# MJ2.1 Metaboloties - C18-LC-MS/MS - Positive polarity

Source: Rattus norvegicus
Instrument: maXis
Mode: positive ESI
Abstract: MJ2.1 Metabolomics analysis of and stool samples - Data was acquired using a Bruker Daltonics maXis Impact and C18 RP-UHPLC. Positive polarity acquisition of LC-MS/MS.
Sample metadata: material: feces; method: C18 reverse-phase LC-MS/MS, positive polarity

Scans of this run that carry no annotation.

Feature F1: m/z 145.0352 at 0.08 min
>60%: m/z 84.960; 122.019
25-60%: m/z 102.970
5-25%: m/z 97.008; 120.981; 121.966
<5%: m/z 56.965; 85.963; 134.012; 138.991

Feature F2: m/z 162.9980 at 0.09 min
>60%: m/z 139.982
25-60%: m/z 84.960; 116.966
5-25%: m/z 80.945; 102.970; 105.034; 120.981; 140.030
<5%: m/z 55.935; 98.956; 134.012; 138.986; 140.982; 143.997

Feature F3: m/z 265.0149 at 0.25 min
>60%: m/z 122.071
25-60%: m/z 144.048; 218.984
5-25%: m/z 98.975; 158.996; 177.007
<5%: m/z 81.045; 116.986; 144.981; 162.992; 190.989; 200.973; 219.985; 242.000

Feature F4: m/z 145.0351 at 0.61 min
>60%: m/z 84.960; 122.019
25-60%: m/z 102.970
5-25%: m/z 56.965; 72.081; 97.008; 120.981; 121.966
<5%: m/z 85.028; 85.963; 86.096; 134.013

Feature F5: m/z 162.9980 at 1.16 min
>60%: m/z 139.982
25-60%: m/z 84.960; 116.966
5-25%: m/z 61.011; 75.027; 80.945; 102.970; 120.981; 140.030; 140.982
<5%: m/z 97.028; 98.956; 105.034; 134.013

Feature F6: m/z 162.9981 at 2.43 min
>60%: m/z 139.982
25-60%: m/z 84.960; 116.966; 140.030
5-25%: m/z 80.945; 98.956; 102.970; 120.981
<5%: m/z 105.033; 134.012; 136.076; 138.986; 140.982

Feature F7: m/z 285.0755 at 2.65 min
>60%: m/z 183.029
25-60%: m/z 165.018
5-25%: m/z 86.097; 285.076
<5%: m/z 70.066; 72.081; 84.081; 116.071; 182.117; 191.033

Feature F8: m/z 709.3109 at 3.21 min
>60%: m/z 377.171; 502.254
25-60%: m/z 466.235; 484.243
5-25%: m/z 70.066; 180.101; 299.138; 301.157; 343.164; 359.161; 378.176; 503.258; 591.317; 609.330

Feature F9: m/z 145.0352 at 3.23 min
>60%: m/z 122.019
25-60%: m/z 84.960
5-25%: m/z 97.008; 102.970; 120.981; 121.966
<5%: m/z 56.965; 81.015; 90.020; 134.013; 140.030; 145.035

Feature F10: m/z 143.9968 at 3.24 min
>60%: m/z 84.960
25-60%: m/z 79.018; 88.023; 102.970; 122.019
5-25%: m/z 56.965; 97.008; 120.024; 120.981; 121.966
<5%: m/z 70.013; 97.028; 116.002; 134.012

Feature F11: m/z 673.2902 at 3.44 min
>60%: m/z 344.173
25-60%: m/z 343.165
5-25%: m/z 285.159; 345.176; 469.256; 548.205; 673.291
<5%: m/z 164.070; 180.101; 271.144; 381.111

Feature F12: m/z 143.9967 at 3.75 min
>60%: m/z 79.018; 84.960; 88.023
25-60%: m/z 102.970; 122.019
5-25%: m/z 56.965; 70.013; 97.008; 97.028; 120.024; 120.981; 121.966
<5%: m/z 116.002; 134.013

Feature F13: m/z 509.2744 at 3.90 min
>60%: m/z 180.102
25-60%: m/z 144.081
5-25%: m/z 168.102; 217.097; 293.185; 305.185
<5%: m/z 126.091; 181.105

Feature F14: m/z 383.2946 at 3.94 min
>60%: m/z 81.070; 95.086; 171.117; 383.300
25-60%: m/z 93.070; 105.070; 107.086; 109.101; 133.101; 145.102; 157.101; 159.117; 225.163; 251.179

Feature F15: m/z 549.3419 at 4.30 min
>60%: m/z 300.182
25-60%: m/z 299.175; 549.342
5-25%: m/z 301.186; 424.260; 425.267
<5%: m/z 227.154; 285.159; 426.272

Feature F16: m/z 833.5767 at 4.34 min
>60%: m/z 353.248; 371.258
5-25%: m/z 335.237; 343.261; 354.249; 355.264; 372.262; 389.269; 407.280
<5%: m/z 157.101; 159.117; 311.200; 316.202; 373.274

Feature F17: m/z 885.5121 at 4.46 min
>60%: m/z 343.165
5-25%: m/z 83.086; 180.103; 344.170; 468.250; 510.258; 635.343; 760.431; 885.517
<5%: m/z 55.055; 593.330; 684.924

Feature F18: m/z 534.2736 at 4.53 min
>60%: m/z 447.242; 465.253
5-25%: m/z 344.222; 362.233; 411.219; 429.231; 448.244; 466.257
<5%: m/z 483.262; 488.266

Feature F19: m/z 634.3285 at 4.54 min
>60%: m/z 315.168
25-60%: m/z 316.171
5-25%: m/z 140.068; 148.074; 283.130; 297.157; 388.285; 634.324
<5%: m/z 81.070; 341.147; 355.265; 390.300

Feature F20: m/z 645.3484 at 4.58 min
>60%: m/z 180.102
5-25%: m/z 305.185; 313.179; 331.190
<5%: m/z 126.091; 148.076; 159.081; 181.105; 203.106; 267.175; 285.149; 315.196; 332.193; 342.217

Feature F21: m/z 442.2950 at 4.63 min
>60%: m/z 442.288
25-60%: m/z 72.081; 91.054
5-25%: m/z 97.101; 350.233
<5%: m/z 58.066; 59.050; 81.070; 95.085; 107.085; 109.101; 143.107; 159.117; 300.195

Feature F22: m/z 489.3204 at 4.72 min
>60%: m/z 489.328
25-60%: m/z 107.086; 109.101; 471.310
5-25%: m/z 81.070; 95.085; 105.070; 119.085; 121.101; 123.117; 133.101; 135.117; 147.117; 159.117

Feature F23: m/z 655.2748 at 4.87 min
>60%: m/z 655.276
25-60%: m/z 236.128; 237.132
5-25%: m/z 134.096; 361.214; 362.218; 596.260
<5%: m/z 126.091; 168.101; 176.107; 218.119; 238.134; 497.855; 523.238

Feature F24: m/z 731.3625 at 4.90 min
>60%: m/z 202.083; 617.331
25-60%: m/z 148.074; 190.084; 315.168; 492.246
5-25%: m/z 281.162; 327.167; 618.337
<5%: m/z 315.200; 323.175; 341.886; 595.470; 626.029

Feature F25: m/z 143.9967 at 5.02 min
>60%: m/z 79.018; 88.023
25-60%: m/z 84.960; 121.966
5-25%: m/z 56.965; 62.929; 70.013; 97.028; 102.970; 120.981; 122.019
<5%: m/z 81.014; 103.955; 120.024

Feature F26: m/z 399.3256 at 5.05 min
>60%: m/z 381.316; 399.329
25-60%: m/z 81.070; 95.086; 105.070; 107.085; 109.101; 119.086; 133.101; 135.117; 145.101; 147.117; 159.117; 213.164

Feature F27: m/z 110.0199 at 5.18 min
>60%: m/z 87.004
5-25%: m/z 77.999; 88.004; 96.009
<5%: m/z 72.937; 86.006; 90.948; 97.010

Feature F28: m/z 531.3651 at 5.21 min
>60%: m/z 531.372
25-60%: m/z 140.068
5-25%: m/z 463.216; 491.211; 495.344; 513.359
<5%: m/z 141.072; 189.128; 347.257; 379.247; 431.213; 449.220; 512.343; 514.362

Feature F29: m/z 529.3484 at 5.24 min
>60%: m/z 140.068; 529.353
25-60%: m/z 447.219
5-25%: m/z 409.182; 411.199; 429.209; 465.215; 488.230; 493.329; 511.339
<5%: m/z 74.097; 391.177; 412.203; 512.342

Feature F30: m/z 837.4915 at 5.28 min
>60%: m/z 445.203
25-60%: m/z 427.191; 446.207
5-25%: m/z 159.117; 355.263; 373.272; 409.182; 411.200; 428.198; 429.210; 463.211
<5%: m/z 447.214; 464.215; 778.416

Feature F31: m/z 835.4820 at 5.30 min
>60%: m/z 445.204
25-60%: m/z 463.214
5-25%: m/z 427.193; 445.293; 446.206
<5%: m/z 387.161; 409.185; 429.174; 835.486

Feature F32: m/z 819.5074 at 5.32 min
>60%: m/z 447.242
5-25%: m/z 429.230; 448.246; 819.502
<5%: m/z 413.265

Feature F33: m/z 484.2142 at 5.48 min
>60%: m/z 461.199
5-25%: m/z 443.189; 462.200
<5%: m/z 69.045; 81.070; 97.101; 105.070; 107.086; 109.101; 119.086; 147.116; 149.097; 444.188; 484.207

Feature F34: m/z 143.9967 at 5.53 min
>60%: m/z 79.018; 88.023
25-60%: m/z 84.960; 121.966
5-25%: m/z 56.965; 62.929; 70.013; 102.970; 120.981; 122.019
<5%: m/z 81.014; 97.029; 103.956

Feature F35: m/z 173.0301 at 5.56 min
>60%: m/z 122.019; 150.014
5-25%: m/z 99.003; 132.003; 148.977; 149.940
<5%: m/z 90.903; 130.967; 131.930

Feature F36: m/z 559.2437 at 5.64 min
>60%: m/z 434.160
5-25%: m/z 299.256; 330.097; 435.163; 559.241
<5%: m/z 83.086; 126.092; 270.076

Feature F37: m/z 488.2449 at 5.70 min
>60%: m/z 411.198; 429.209
5-25%: m/z 409.182; 412.201; 427.193; 430.211; 447.219
<5%: m/z 335.146; 407.165; 410.196; 425.178; 441.172; 452.225; 465.229

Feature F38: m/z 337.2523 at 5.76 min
>60%: m/z 337.250
5-25%: m/z 81.070; 95.086; 107.086; 109.101; 119.085; 121.101; 147.116; 159.116; 209.132; 213.164; 223.149; 301.216; 319.239

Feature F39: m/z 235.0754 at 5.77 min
>60%: m/z 189.043
25-60%: m/z 207.054
5-25%: m/z 56.965; 171.033; 212.059

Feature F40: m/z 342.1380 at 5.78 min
>60%: m/z 319.122
5-25%: m/z 69.070; 105.034; 163.075; 189.043; 201.043; 207.054; 301.112; 337.131
<5%: m/z 74.039; 81.070; 109.064; 215.143

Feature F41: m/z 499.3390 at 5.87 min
>60%: m/z 499.334
<5%: m/z 67.055; 85.982; 93.070; 108.000; 133.101

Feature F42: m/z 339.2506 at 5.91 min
>60%: m/z 339.252
5-25%: m/z 56.965; 69.070; 93.070; 95.085; 121.101; 184.780; 196.124; 249.171; 258.174; 267.180; 275.174; 287.693; 321.256

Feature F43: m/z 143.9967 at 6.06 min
>60%: m/z 79.018; 88.023
25-60%: m/z 121.966
5-25%: m/z 56.965; 70.013; 84.960; 122.019
<5%: m/z 62.929; 81.014; 97.028; 102.970; 120.981

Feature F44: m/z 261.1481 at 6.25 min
>60%: m/z 243.138; 261.151
25-60%: m/z 99.044; 133.101; 147.081; 199.112; 215.143; 225.129
5-25%: m/z 90.977; 101.060; 119.085; 159.080; 183.117; 197.132

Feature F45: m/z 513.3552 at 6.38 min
>60%: m/z 513.361
5-25%: m/z 149.974; 152.154; 495.343

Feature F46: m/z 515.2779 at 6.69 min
>60%: m/z 415.214; 433.219; 469.246
25-60%: m/z 140.068; 203.021; 413.199; 451.229
5-25%: m/z 337.146; 357.174; 359.190; 432.228; 450.239; 470.249; 474.252

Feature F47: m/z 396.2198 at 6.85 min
>60%: m/z 337.182; 355.193
25-60%: m/z 335.167
5-25%: m/z 333.149; 336.188; 338.186; 356.195; 378.207
<5%: m/z 353.177

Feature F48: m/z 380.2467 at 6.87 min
>60%: m/z 339.221
25-60%: m/z 321.209; 357.231
<5%: m/z 89.060; 340.224; 358.233; 375.239

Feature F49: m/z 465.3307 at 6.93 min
>60%: m/z 465.336
5-25%: m/z 57.070; 69.070; 71.086; 85.101; 89.060; 95.086; 111.081; 133.086; 149.096; 195.029; 406.345; 428.201; 436.736

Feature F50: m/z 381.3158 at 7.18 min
>60%: m/z 381.316
5-25%: m/z 52.982; 69.070; 107.085; 157.101; 159.167; 196.945; 268.038; 359.400; 363.309

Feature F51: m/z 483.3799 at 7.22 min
>60%: m/z 483.384
5-25%: m/z 193.120; 313.251; 321.275; 331.261
<5%: m/z 89.060; 89.891; 178.986; 248.849; 315.087; 397.851; 400.167; 442.338; 466.333

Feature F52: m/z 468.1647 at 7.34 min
>60%: m/z 84.960; 359.189; 377.199; 405.195
25-60%: m/z 387.183; 395.113; 395.211; 399.206; 427.139; 445.149
5-25%: m/z 102.970; 114.139; 381.137; 394.068

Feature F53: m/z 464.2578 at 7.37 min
>60%: m/z 395.211
25-60%: m/z 418.226
5-25%: m/z 377.199; 396.215; 400.216
<5%: m/z 135.117; 165.090; 223.064; 270.979; 391.181; 413.222; 419.231; 433.669; 457.760

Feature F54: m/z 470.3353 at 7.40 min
>60%: m/z 470.335
25-60%: m/z 321.276
5-25%: m/z 369.277; 370.279
<5%: m/z 200.845; 213.089; 240.891; 322.280; 452.326

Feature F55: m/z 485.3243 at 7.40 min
>60%: m/z 485.322
5-25%: m/z 187.037; 321.276
<5%: m/z 134.967

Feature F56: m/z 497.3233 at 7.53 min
>60%: m/z 497.318
25-60%: m/z 455.350; 456.354
5-25%: m/z 98.984; 155.010
<5%: m/z 57.070; 69.029; 97.046; 135.016; 189.878; 229.048; 273.256; 352.929; 430.179

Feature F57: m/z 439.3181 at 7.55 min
>60%: m/z 439.317
5-25%: m/z 81.070; 95.085; 107.086; 109.101; 123.117; 137.132
<5%: m/z 119.086; 121.101; 133.101; 147.118; 159.117; 173.133; 189.162

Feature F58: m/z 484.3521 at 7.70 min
>60%: m/z 484.349
25-60%: m/z 321.276
5-25%: m/z 383.292
<5%: m/z 179.139; 182.090; 247.046; 293.278; 322.279; 323.786; 331.258; 332.260; 371.743; 380.123; 384.293

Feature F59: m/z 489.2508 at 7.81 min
>60%: m/z 489.251
25-60%: m/z 351.183
5-25%: m/z 189.006; 213.042; 217.037; 227.058; 231.053; 249.043; 263.057; 267.053; 277.073; 281.105; 295.119; 349.169

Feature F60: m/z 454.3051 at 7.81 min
>60%: m/z 454.301
5-25%: m/z 158.034; 319.261
<5%: m/z 182.981; 251.238; 257.244; 319.227; 423.389

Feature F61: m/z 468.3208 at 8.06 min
>60%: m/z 468.321
5-25%: m/z 172.050; 319.261
<5%: m/z 173.057; 187.037; 213.089; 320.264

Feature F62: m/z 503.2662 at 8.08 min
>60%: m/z 503.266
25-60%: m/z 217.038; 227.057; 351.185
5-25%: m/z 189.006; 195.067; 213.042; 231.053; 263.058; 277.072; 281.103; 289.077; 353.197; 437.822

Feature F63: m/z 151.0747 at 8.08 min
>60%: m/z 88.004; 97.010
25-60%: m/z 111.020
5-25%: m/z 78.999; 87.004; 115.964; 133.975; 138.980
<5%: m/z 106.015; 110.071; 113.964; 116.972; 131.974; 151.075

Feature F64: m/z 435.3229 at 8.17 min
>60%: m/z 435.322
25-60%: m/z 153.055
<5%: m/z 95.086; 110.026; 331.175

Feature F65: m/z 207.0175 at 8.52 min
>60%: m/z 115.964
25-60%: m/z 133.975
5-25%: m/z 84.960; 116.972; 156.991; 165.114; 165.991; 184.002
<5%: m/z 143.997

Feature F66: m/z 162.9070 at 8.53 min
>60%: m/z 105.034
25-60%: m/z 122.071
5-25%: m/z 71.034; 72.063; 123.079; 131.974; 135.092
